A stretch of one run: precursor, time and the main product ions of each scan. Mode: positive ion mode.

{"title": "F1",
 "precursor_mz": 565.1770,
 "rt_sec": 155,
 "peaks": [[379.0793, 43], [397.0903, 59], [409.0918, 71], [410.0929, 21], [415.1020, 19], [421.0905, 18], [427.1020, 90], [428.1048, 19], [439.1014, 22], [445.1120, 47], [451.1025, 34], [457.1099, 54], [469.1119, 65], [481.1121, 55], [493.1132, 38], [499.1240, 53], [511.1220, 94], [512.1271, 25], [529.1328, 100], [530.1354, 31], [547.1434, 71], [548.1475, 21]]}

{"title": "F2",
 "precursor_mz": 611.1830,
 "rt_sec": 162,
 "peaks": [[85.0296, 6], [127.0415, 6], [139.0423, 7], [145.0541, 6], [153.0168, 10], [205.0516, 8], [250.1094, 18], [262.1077, 13], [287.0455, 9], [287.0609, 10], [289.0692, 13], [303.0500, 100], [304.0507, 18], [317.0669, 19], [400.1313, 5], [441.0809, 5], [449.1127, 7], [519.0298, 11], [536.1474, 7], [545.1936, 6], [570.1614, 10], [611.1805, 8]]}

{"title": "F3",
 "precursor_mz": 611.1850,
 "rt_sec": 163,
 "peaks": [[85.0294, 5], [139.0391, 8], [145.0504, 6], [147.0452, 4], [153.0205, 11], [163.0584, 5], [175.1093, 18], [250.1139, 3], [287.0544, 100], [288.0596, 16], [288.3022, 3], [289.0607, 5], [303.0498, 48], [304.0564, 13], [319.0465, 3], [367.0988, 3], [400.1374, 4], [449.1156, 4], [465.1005, 4], [481.1001, 3], [570.1511, 5], [594.1434, 3]]}

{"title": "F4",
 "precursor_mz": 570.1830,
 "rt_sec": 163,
 "peaks": [[205.0491, 11], [250.1077, 100], [251.1109, 13], [262.1076, 55], [263.1115, 8], [400.1394, 20], [401.1440, 4]]}

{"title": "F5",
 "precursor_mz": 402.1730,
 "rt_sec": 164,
 "peaks": [[123.0443, 4], [177.0551, 6], [205.0502, 19], [217.0487, 4], [229.0500, 5], [250.1076, 100], [251.1120, 17], [262.1075, 24], [263.1114, 3], [274.1078, 7], [311.0915, 9], [339.0842, 7], [384.1437, 27], [385.1470, 6]]}

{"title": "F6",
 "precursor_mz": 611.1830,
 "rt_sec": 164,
 "peaks": [[85.0282, 12], [139.0408, 10], [145.0521, 8], [153.0202, 14], [175.1060, 18], [229.0469, 8], [250.1051, 6], [257.0404, 6], [263.0555, 5], [271.0567, 4], [287.0539, 100], [288.0569, 13], [289.0698, 13], [303.0487, 83], [304.0533, 13], [317.0722, 7], [335.0695, 4], [367.0847, 3], [425.0877, 4], [449.1127, 4], [481.0970, 4], [527.0384, 4]]}

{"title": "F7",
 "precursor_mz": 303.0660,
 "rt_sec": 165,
 "peaks": [[137.0248, 5], [139.0399, 61], [151.0404, 7], [163.0394, 4], [167.0359, 100], [168.0379, 10], [179.0360, 4], [192.9558, 10], [194.9743, 10], [204.9600, 8], [210.9694, 4], [220.9530, 19], [221.9879, 9], [222.9937, 17], [229.0484, 6], [257.0434, 8], [261.0710, 5], [265.9729, 7], [286.1171, 11]]}

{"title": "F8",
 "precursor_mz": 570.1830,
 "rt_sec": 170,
 "peaks": [[139.0402, 6], [205.0490, 4], [217.0488, 8], [238.1076, 15], [250.1077, 21], [251.1097, 3], [262.1079, 100], [263.1107, 16], [327.0873, 10], [355.0822, 25], [356.0848, 6], [400.1393, 68], [401.1419, 16]]}

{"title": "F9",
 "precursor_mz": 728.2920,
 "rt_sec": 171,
 "peaks": [[250.1081, 100], [251.1117, 15], [262.1084, 10], [384.1454, 14], [385.1491, 4], [554.1660, 76], [555.1695, 25], [556.1718, 6]]}

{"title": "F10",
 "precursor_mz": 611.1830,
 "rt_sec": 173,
 "peaks": [[85.0286, 18], [123.0432, 22], [139.0400, 52], [140.0412, 11], [153.0188, 15], [205.0493, 17], [250.1076, 17], [262.1061, 33], [273.0757, 18], [284.9480, 10], [289.0703, 14], [303.0520, 100], [304.0514, 15], [317.0739, 11], [344.9621, 20], [355.0804, 15], [390.0980, 12], [400.1417, 37], [403.9939, 24], [435.9941, 13], [496.0085, 42], [574.0203, 16]]}

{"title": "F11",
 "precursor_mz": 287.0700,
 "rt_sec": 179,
 "peaks": [[121.0290, 10], [123.0452, 11], [139.0403, 100], [140.0452, 7], [147.0461, 3], [151.0393, 8], [153.0190, 30], [158.0802, 5], [162.0314, 5], [163.0385, 19], [168.9185, 6], [204.9563, 5], [205.0529, 13], [206.9410, 9], [206.9779, 4], [207.0651, 4], [208.9754, 5], [213.0570, 3], [231.0673, 4], [245.0419, 4], [261.0421, 5], [271.0591, 4]]}

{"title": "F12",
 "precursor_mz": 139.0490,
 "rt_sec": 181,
 "peaks": [[57.9350, 7], [60.9880, 7], [68.9957, 4], [69.0479, 5], [70.0139, 4], [76.9995, 7], [80.9749, 9], [83.0477, 4], [84.0456, 5], [86.0027, 13], [93.0344, 6], [96.9629, 7], [97.0398, 5], [98.9619, 83], [98.9851, 42], [99.9652, 5], [100.9585, 21], [102.0143, 100], [111.0440, 15], [120.0263, 13], [121.0300, 10], [121.9760, 4]]}

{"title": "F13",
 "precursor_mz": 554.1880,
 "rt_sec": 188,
 "peaks": [[205.0517, 15], [250.1083, 100], [251.1109, 18], [252.1133, 3], [262.1080, 16], [282.0971, 3], [384.1416, 13], [385.1493, 3]]}

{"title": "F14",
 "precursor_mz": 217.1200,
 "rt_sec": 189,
 "peaks": [[83.0496, 10], [89.0600, 5], [101.0599, 8], [111.0448, 51], [112.0480, 5], [127.0756, 5], [129.0551, 3], [155.0712, 100], [156.0738, 9], [173.0817, 67], [174.0843, 7], [199.0968, 7]]}

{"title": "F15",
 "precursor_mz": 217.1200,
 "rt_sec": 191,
 "peaks": [[83.0495, 8], [89.0605, 5], [101.0601, 10], [111.0449, 49], [127.0747, 4], [134.9571, 7], [136.9321, 6], [155.0712, 100], [156.0730, 9], [173.0815, 67], [174.0855, 6], [177.0912, 21], [199.0984, 8]]}

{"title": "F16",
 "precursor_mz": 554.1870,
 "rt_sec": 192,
 "peaks": [[123.0445, 3], [217.0497, 5], [250.1075, 18], [251.1122, 3], [262.1081, 100], [263.1115, 15], [311.0933, 4], [339.0874, 11], [340.0877, 3], [384.1444, 24], [385.1483, 7]]}

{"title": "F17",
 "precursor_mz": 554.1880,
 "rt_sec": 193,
 "peaks": [[123.0444, 4], [205.0475, 3], [217.0499, 6], [250.1072, 18], [251.1103, 3], [262.1079, 100], [263.1111, 17], [339.0867, 11], [384.1444, 25], [385.1466, 6]]}

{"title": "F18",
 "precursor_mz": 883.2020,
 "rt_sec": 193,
 "peaks": [[139.0388, 8], [153.0194, 100], [154.0238, 6], [163.0372, 6], [231.0654, 38], [255.0653, 63], [256.0701, 6], [273.0760, 22], [275.0546, 14], [279.0657, 7], [301.0708, 7], [303.0529, 6], [331.0446, 49], [332.0490, 8], [393.0952, 13], [405.0977, 26], [406.1030, 8], [417.0996, 5], [425.0859, 65], [426.0925, 18], [543.1237, 14], [563.1191, 10]]}

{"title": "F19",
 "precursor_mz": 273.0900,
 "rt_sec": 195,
 "peaks": [[107.0493, 7], [123.0449, 100], [124.0496, 7], [135.0454, 4], [139.0400, 19], [147.0452, 45], [149.9427, 6], [150.9501, 9], [151.0423, 7], [152.9059, 9], [153.0184, 47], [154.0206, 5], [163.0412, 8], [165.9384, 15], [175.1090, 4], [175.9199, 9], [179.9401, 8], [189.0546, 9], [193.9324, 17], [195.9387, 18], [255.0633, 7], [271.0612, 4]]}

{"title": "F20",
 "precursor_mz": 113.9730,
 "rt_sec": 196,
 "peaks": [[58.0673, 9], [59.0757, 9], [63.0193, 12], [72.0417, 6], [72.9362, 15], [74.9366, 6], [77.0384, 100], [100.0773, 7], [102.0549, 10]]}

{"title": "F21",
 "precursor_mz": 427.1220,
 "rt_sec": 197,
 "peaks": [[107.0499, 100], [108.0526, 11], [139.0396, 79], [140.0431, 6], [149.0600, 7], [151.0403, 6], [153.0188, 33], [257.0803, 11], [275.0920, 22], [276.0973, 4]]}

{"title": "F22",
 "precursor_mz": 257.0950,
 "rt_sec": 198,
 "peaks": [[107.0508, 48], [108.0531, 5], [118.9200, 3], [131.0513, 6], [134.9578, 3], [136.9318, 59], [163.0360, 3], [163.0481, 3], [163.9772, 4], [173.0609, 3], [177.9564, 4], [178.9454, 5], [219.1004, 100], [220.1021, 8], [255.0618, 9]]}

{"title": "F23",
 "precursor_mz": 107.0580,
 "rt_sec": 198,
 "peaks": [[65.0383, 23], [72.9340, 21], [77.0361, 100], [79.0532, 21], [87.0046, 49], [88.0050, 19], [91.0563, 55], [95.9536, 19]]}

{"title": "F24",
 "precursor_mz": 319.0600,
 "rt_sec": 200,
 "peaks": [[53.9750, 22], [74.0613, 19], [75.0977, 23], [123.0443, 31], [147.0441, 30], [151.0378, 32], [153.0184, 100], [161.0949, 21], [174.0103, 22], [183.0323, 24], [198.1557, 27], [218.0842, 93], [228.0074, 21], [232.9797, 29], [234.0002, 22], [237.0218, 24], [244.0558, 20], [259.0439, 27], [260.0584, 21], [279.0324, 49], [282.9836, 22], [315.1370, 21]]}

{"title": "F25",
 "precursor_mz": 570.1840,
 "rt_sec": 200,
 "peaks": [[139.0390, 5], [217.0498, 8], [238.1077, 14], [250.1077, 15], [251.1109, 4], [262.1076, 100], [263.1104, 15], [327.0865, 10], [355.0801, 27], [356.0869, 5], [400.1388, 47], [401.1417, 13], [402.1489, 3]]}

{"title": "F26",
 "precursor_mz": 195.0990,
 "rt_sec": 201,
 "peaks": [[71.9529, 4], [72.9373, 18], [107.0859, 6], [110.0703, 6], [113.9643, 61], [114.9647, 5], [133.1015, 9], [135.0442, 9], [135.1169, 8], [138.0672, 100], [139.0694, 7], [161.0967, 8], [179.1070, 25]]}

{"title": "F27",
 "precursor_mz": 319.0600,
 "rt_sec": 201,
 "peaks": [[139.0398, 80], [151.0386, 36], [153.0174, 77], [153.0350, 37], [158.9967, 34], [160.9852, 44], [163.0725, 70], [181.0520, 40], [192.0379, 43], [217.0475, 60], [218.0775, 32], [224.9939, 36], [237.9592, 46], [238.2308, 100], [259.0569, 62], [260.0204, 36], [261.0969, 32], [263.0247, 41], [274.0752, 37], [291.1040, 47], [302.0390, 37], [302.0595, 49]]}

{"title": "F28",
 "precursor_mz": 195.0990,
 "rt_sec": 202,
 "peaks": [[71.9518, 4], [72.9368, 18], [110.0735, 6], [113.9422, 3], [113.9642, 77], [114.9476, 6], [114.9660, 5], [133.1004, 4], [135.0429, 11], [135.1173, 5], [138.0670, 100], [139.0687, 12], [155.9725, 3], [161.0951, 4], [179.1075, 17]]}

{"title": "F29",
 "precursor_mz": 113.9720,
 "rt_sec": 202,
 "peaks": [[58.0661, 11], [59.0732, 36], [65.0375, 48], [67.0583, 20], [72.9398, 70], [74.0228, 13], [75.0062, 21], [77.0385, 17], [90.0457, 21], [91.0536, 100], [91.9194, 7], [91.9981, 48], [98.9815, 11], [99.0448, 8], [100.0370, 20], [109.8722, 7]]}

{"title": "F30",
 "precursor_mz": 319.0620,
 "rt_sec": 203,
 "peaks": [[123.0456, 18], [139.0393, 4], [147.0448, 28], [153.0175, 4], [163.0364, 4], [165.0553, 17], [166.0611, 4], [167.0345, 100], [168.0371, 16], [169.0338, 3], [197.0470, 5], [209.0512, 3], [225.1109, 3], [258.7856, 4], [263.0435, 3], [273.0759, 3], [301.0709, 3]]}

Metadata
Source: Camellia sinensis
This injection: material: green tea
Title: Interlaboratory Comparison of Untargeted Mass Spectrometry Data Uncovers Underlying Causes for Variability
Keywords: natural products, green tea, comparison
Accession: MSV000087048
